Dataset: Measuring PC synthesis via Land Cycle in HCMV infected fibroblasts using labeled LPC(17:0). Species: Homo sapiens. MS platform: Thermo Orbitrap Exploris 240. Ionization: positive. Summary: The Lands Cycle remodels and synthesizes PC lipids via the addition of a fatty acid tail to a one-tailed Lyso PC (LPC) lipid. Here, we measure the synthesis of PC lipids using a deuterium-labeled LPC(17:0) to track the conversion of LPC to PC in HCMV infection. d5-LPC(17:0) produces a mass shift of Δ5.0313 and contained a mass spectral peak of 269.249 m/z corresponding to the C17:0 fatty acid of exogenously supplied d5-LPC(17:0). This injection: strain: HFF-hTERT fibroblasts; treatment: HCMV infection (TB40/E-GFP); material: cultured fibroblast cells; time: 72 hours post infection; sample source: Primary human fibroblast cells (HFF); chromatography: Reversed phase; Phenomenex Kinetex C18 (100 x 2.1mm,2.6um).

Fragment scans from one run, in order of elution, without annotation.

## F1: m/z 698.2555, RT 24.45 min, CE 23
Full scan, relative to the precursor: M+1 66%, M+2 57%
```
    157.1683|43
    157.1765|44
    239.0952|100
    299.0633|51
    369.1229|94
    480.9755|55
    577.3122|48
    648.1918|50
```

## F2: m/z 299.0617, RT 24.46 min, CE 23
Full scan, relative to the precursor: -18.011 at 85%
```
    65.0944|84
    116.1412|87
    151.9582|100
    225.1273|93
    261.2096|86
```

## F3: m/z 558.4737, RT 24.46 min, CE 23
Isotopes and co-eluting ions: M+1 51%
```
    69.9284|92
    71.0234|92
    157.9497|81
    211.8108|88
    283.9562|99
    297.2464|91
    309.2729|90
    329.0924|88
    388.1393|100
```

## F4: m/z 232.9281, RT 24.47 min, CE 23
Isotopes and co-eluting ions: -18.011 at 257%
```
    63.9863|91
    144.1590|93
    232.9294|100
```

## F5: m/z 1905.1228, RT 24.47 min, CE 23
```
    169.1037|84
    174.8700|97
    188.7441|78
    192.3685|87
    212.3091|91
    229.4826|97
    421.1985|83
    548.4058|82
    1013.4956|91
    1158.4115|100
    1608.7504|91
```

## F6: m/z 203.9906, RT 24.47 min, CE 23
```
    104.0585|12
    135.0667|13
    203.9903|100
```

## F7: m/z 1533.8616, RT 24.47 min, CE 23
```
    177.3589|100
    313.4953|99
    1178.0437|100
```

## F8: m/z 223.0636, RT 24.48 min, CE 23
```
    51.7083|12
    72.8100|12
    96.6447|13
    134.6698|13
    207.0328|14
    223.0637|100
```

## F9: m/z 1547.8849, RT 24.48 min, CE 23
```
    188.1164|90
    210.1509|97
    233.3105|89
    257.2365|86
    721.8769|96
    945.4717|100
```

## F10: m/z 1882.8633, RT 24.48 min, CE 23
```
    208.1919|97
    300.3863|92
    382.6943|87
    812.4825|100
    1206.8379|87
    1254.5222|90
    1685.0769|84
    1777.4517|98
    1812.8796|99
```

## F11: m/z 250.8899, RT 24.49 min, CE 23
```
    51.9184|67
    56.0767|61
    134.0780|55
    159.1968|62
    187.2264|61
    202.0902|100
    233.1910|59
    244.3058|51
```

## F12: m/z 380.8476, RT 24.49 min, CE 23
```
    91.0289|69
    112.8678|80
    148.1408|61
    151.1328|66
    312.8601|100
    326.9448|63
    352.0847|67
```
